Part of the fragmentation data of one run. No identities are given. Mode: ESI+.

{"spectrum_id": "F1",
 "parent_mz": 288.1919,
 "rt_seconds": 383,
 "peak_list": {"146.058": 137,"147.068": 154,"158.085": 90,"159.066": 146,"160.075": 195,"162.057": 107,"174.056": 100,"175.061": 920,"176.066": 110,"183.072": 120,"186.054": 844,"188.066": 366,"198.093": 100,"200.074": 183,"202.086": 227,"216.101": 156,"259.184": 98,"286.179": 1000}}

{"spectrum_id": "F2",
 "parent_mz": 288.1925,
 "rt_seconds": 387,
 "peak_list": {"116.044": 59,"146.054": 107,"147.065": 111,"158.065": 60,"159.065": 92,"172.074": 67,"174.056": 159,"175.062": 783,"176.066": 145,"186.055": 721,"187.057": 143,"188.070": 231,"189.081": 59,"191.093": 67,"200.070": 174,"202.081": 73,"229.101": 78,"286.182": 1000}}

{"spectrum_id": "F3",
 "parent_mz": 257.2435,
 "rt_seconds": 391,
 "peak_list": {"146.061": 410,"159.092": 374,"172.082": 277,"174.055": 301,"175.059": 1000,"186.056": 603,"188.091": 506}}

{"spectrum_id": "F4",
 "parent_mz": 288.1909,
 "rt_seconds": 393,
 "peak_list": {"119.070": 30,"142.063": 29,"146.061": 26,"147.068": 103,"151.044": 25,"172.078": 26,"174.050": 31,"175.062": 336,"176.075": 35,"184.076": 37,"186.055": 284,"187.057": 49,"188.071": 118,"201.080": 54,"202.085": 53,"214.079": 28,"286.180": 473,"288.195": 1000}}

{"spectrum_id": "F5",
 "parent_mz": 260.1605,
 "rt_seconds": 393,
 "peak_list": {"131.071": 26,"146.065": 59,"147.066": 79,"148.067": 29,"159.066": 69,"160.075": 48,"161.036": 32,"175.060": 236,"176.068": 69,"177.059": 35,"186.066": 32,"188.070": 29,"189.098": 35,"190.076": 106,"213.150": 42,"243.164": 39,"258.154": 108,"260.163": 1000}}

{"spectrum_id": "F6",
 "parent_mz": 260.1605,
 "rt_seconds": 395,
 "peak_list": {"130.059": 55,"146.057": 147,"147.068": 38,"158.041": 68,"159.064": 154,"160.063": 45,"162.049": 43,"170.056": 58,"175.063": 699,"176.064": 87,"186.053": 117,"187.057": 53,"188.069": 45,"189.080": 36,"190.098": 58,"210.100": 62,"258.151": 87,"260.163": 1000}}

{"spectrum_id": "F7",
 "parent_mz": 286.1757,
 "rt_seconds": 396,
 "peak_list": {"119.070": 61,"129.065": 59,"146.059": 93,"147.061": 153,"159.065": 68,"162.057": 88,"175.062": 674,"176.068": 121,"185.084": 61,"186.058": 463,"187.054": 175,"188.072": 241,"189.071": 220,"200.069": 93,"201.080": 111,"202.080": 69,"284.292": 214,"286.180": 1000}}

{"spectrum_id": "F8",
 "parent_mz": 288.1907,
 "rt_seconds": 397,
 "peak_list": {"133.052": 72,"144.046": 62,"146.059": 237,"147.063": 102,"159.069": 125,"162.057": 123,"172.074": 119,"174.059": 65,"175.062": 842,"176.067": 172,"177.077": 60,"186.055": 976,"187.057": 156,"188.074": 468,"200.078": 139,"202.084": 171,"211.081": 63,"286.180": 1000}}

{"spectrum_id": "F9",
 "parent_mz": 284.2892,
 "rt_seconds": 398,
 "peak_list": {"146.054": 99,"147.068": 160,"159.077": 73,"175.061": 496,"184.066": 152,"186.052": 1000,"187.061": 201,"188.068": 90,"189.084": 96,"198.091": 99,"199.052": 114,"200.073": 108,"202.090": 87,"215.128": 134,"216.102": 70,"219.932": 117,"230.067": 85,"231.868": 96}}

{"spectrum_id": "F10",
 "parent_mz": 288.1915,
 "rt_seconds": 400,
 "peak_list": {"130.074": 54,"132.044": 83,"144.046": 45,"146.057": 201,"147.067": 147,"160.073": 51,"162.060": 62,"174.050": 143,"175.061": 1000,"176.065": 131,"186.054": 518,"187.061": 157,"188.068": 311,"189.074": 90,"200.072": 81,"202.085": 157,"230.111": 48,"286.181": 867}}

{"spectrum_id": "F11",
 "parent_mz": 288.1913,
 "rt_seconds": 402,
 "peak_list": {"140.050": 62,"146.063": 54,"147.065": 135,"158.057": 58,"160.075": 116,"174.047": 94,"175.062": 601,"176.063": 83,"182.065": 55,"184.076": 61,"186.055": 653,"187.057": 126,"188.071": 259,"189.075": 98,"200.082": 54,"202.078": 81,"217.134": 52,"286.179": 1000}}

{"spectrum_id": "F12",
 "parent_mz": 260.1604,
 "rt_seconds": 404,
 "peak_list": {"131.050": 85,"146.058": 238,"147.068": 360,"150.068": 68,"158.058": 66,"159.065": 87,"162.049": 79,"173.080": 74,"174.062": 81,"175.063": 1000,"176.068": 296,"177.069": 99,"186.062": 318,"187.056": 116,"188.073": 325,"207.118": 79,"227.830": 70,"258.152": 194}}

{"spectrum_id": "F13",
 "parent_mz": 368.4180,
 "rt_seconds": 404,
 "peak_list": {"171.006": 727,"217.200": 667,"219.168": 818,"234.165": 1000}}

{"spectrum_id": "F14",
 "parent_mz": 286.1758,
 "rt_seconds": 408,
 "peak_list": {"144.085": 51,"146.064": 120,"147.068": 124,"159.069": 100,"162.053": 57,"174.056": 189,"175.061": 653,"176.071": 109,"183.056": 51,"186.056": 1000,"187.056": 213,"188.066": 123,"189.070": 118,"198.082": 72,"199.106": 61,"200.074": 105,"202.081": 55,"214.087": 52}}

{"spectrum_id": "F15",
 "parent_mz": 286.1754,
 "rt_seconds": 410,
 "peak_list": {"104.046": 47,"142.072": 54,"146.057": 369,"147.065": 101,"158.061": 66,"159.067": 98,"174.054": 94,"175.063": 677,"176.067": 121,"186.055": 1000,"187.053": 108,"188.073": 295,"189.076": 47,"199.061": 73,"200.078": 101,"201.076": 56,"202.079": 61,"214.090": 50}}

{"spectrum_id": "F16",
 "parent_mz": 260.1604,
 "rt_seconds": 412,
 "peak_list": {"117.034": 23,"146.057": 66,"147.063": 134,"159.073": 55,"160.075": 38,"162.057": 38,"171.072": 32,"172.069": 32,"175.062": 318,"176.060": 24,"186.077": 49,"187.066": 38,"188.070": 118,"189.079": 45,"190.080": 32,"207.053": 33,"258.160": 47,"260.163": 1000}}

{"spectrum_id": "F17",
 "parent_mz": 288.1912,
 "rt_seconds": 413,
 "peak_list": {"146.054": 60,"147.064": 71,"156.801": 35,"158.057": 42,"159.068": 55,"173.079": 45,"174.164": 34,"175.062": 546,"176.070": 66,"177.229": 43,"183.064": 40,"186.054": 851,"187.057": 76,"188.071": 245,"200.078": 51,"202.084": 143,"286.181": 707,"288.195": 1000}}

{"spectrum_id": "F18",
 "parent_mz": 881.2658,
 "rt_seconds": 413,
 "peak_list": {"116.051": 35,"117.052": 12,"128.147": 18,"172.114": 247,"173.118": 19,"208.072": 16,"286.036": 45,"288.031": 23,"395.157": 13,"471.105": 1000,"472.106": 244,"473.102": 488,"474.103": 117,"475.099": 82}}

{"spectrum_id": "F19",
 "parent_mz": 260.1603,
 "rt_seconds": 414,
 "peak_list": {"93.053": 115,"131.064": 138,"132.044": 149,"146.056": 457,"147.065": 264,"149.077": 108,"159.065": 331,"162.062": 160,"171.064": 108,"172.066": 115,"175.060": 1000,"176.063": 130,"177.068": 175,"183.030": 190,"186.054": 294,"188.068": 294,"190.081": 134,"191.084": 100}}

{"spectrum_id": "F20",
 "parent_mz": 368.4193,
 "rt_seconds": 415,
 "peak_list": {"103.047": 60,"185.122": 49,"186.043": 49,"239.117": 49,"268.264": 62,"285.345": 46,"310.164": 42,"368.423": 1000}}

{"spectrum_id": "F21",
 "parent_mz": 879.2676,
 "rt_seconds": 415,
 "peak_list": {"116.054": 71,"172.112": 258,"173.118": 22,"174.112": 20,"213.123": 18,"283.260": 19,"286.026": 31,"286.185": 18,"288.029": 20,"288.195": 19,"324.240": 19,"471.103": 1000,"472.108": 207,"473.102": 348,"474.116": 34,"475.096": 33,"592.079": 26,"622.996": 18}}

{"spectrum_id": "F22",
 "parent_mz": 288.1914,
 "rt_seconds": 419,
 "peak_list": {"146.053": 44,"147.064": 52,"148.067": 46,"158.057": 37,"159.065": 75,"160.083": 39,"174.080": 40,"175.062": 552,"176.070": 139,"179.110": 38,"184.075": 49,"186.055": 371,"187.062": 98,"188.074": 81,"198.091": 74,"202.086": 62,"286.180": 516,"288.195": 1000}}

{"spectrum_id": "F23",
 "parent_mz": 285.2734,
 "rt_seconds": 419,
 "peak_list": {"144.038": 40,"146.062": 88,"147.072": 77,"154.076": 45,"174.048": 41,"175.061": 626,"176.066": 100,"186.054": 1000,"187.057": 87,"188.069": 271,"198.091": 106,"200.068": 179,"202.085": 66,"203.083": 49,"214.083": 100,"244.001": 45,"258.149": 51,"279.198": 41}}

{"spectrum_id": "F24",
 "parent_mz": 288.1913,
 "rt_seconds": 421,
 "peak_list": {"146.060": 47,"147.064": 58,"162.055": 34,"173.077": 21,"174.053": 44,"175.061": 430,"176.071": 41,"183.073": 38,"186.055": 349,"188.070": 109,"189.079": 60,"198.092": 31,"200.067": 37,"201.071": 40,"202.082": 32,"270.176": 22,"286.182": 630,"288.196": 1000}}

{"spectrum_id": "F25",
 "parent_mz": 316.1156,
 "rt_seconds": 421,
 "peak_list": {"105.069": 91,"123.079": 103,"154.009": 110,"159.066": 177,"161.044": 110,"163.114": 129,"175.064": 583,"182.065": 112,"186.050": 299,"188.070": 194,"189.075": 100,"237.120": 122,"260.064": 105,"261.060": 98,"300.088": 93,"300.232": 127,"301.237": 100,"314.211": 1000}}

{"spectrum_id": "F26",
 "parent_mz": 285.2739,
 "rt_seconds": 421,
 "peak_list": {"104.046": 33,"146.056": 41,"147.065": 93,"158.061": 37,"159.069": 69,"162.049": 54,"172.070": 34,"174.050": 60,"175.061": 336,"176.066": 34,"186.054": 1000,"187.053": 35,"188.069": 96,"198.091": 46,"200.055": 35,"201.071": 74,"202.086": 119,"227.127": 33}}

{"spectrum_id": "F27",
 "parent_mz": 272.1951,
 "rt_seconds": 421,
 "peak_list": {"142.065": 148,"144.046": 158,"158.073": 123,"159.065": 714,"160.070": 222,"168.076": 99,"172.074": 576,"173.079": 138,"175.064": 527,"176.035": 153,"178.028": 118,"184.082": 409,"185.079": 665,"186.070": 153,"188.065": 138,"200.122": 148,"214.111": 133,"270.182": 1000}}

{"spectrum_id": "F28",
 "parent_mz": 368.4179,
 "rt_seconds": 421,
 "peak_list": {"163.073": 711,"219.130": 553,"268.262": 526,"274.077": 500,"347.151": 1000,"365.352": 658}}

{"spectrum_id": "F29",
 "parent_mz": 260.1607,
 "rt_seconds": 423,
 "peak_list": {"107.045": 29,"146.059": 75,"148.067": 17,"159.065": 82,"160.084": 20,"161.052": 20,"162.054": 55,"172.071": 50,"174.061": 17,"175.061": 277,"176.068": 19,"177.068": 19,"186.063": 41,"188.072": 64,"200.105": 23,"201.071": 22,"203.092": 18,"260.164": 1000}}

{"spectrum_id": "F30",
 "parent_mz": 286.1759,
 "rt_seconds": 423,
 "peak_list": {"146.061": 117,"147.066": 77,"156.080": 39,"159.069": 113,"160.043": 39,"174.051": 42,"175.062": 479,"176.069": 122,"183.064": 50,"184.073": 135,"186.055": 637,"187.060": 154,"188.073": 267,"199.070": 39,"200.073": 170,"202.080": 66,"284.199": 62,"286.180": 1000}}

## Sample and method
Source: Pseudomonas aeruginosa
MS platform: microTOF LC
Extract: ethyl acetate/methanol
Genotype: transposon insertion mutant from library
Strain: PA14
Dataset: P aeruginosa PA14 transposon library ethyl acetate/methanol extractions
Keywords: proteomics
Repository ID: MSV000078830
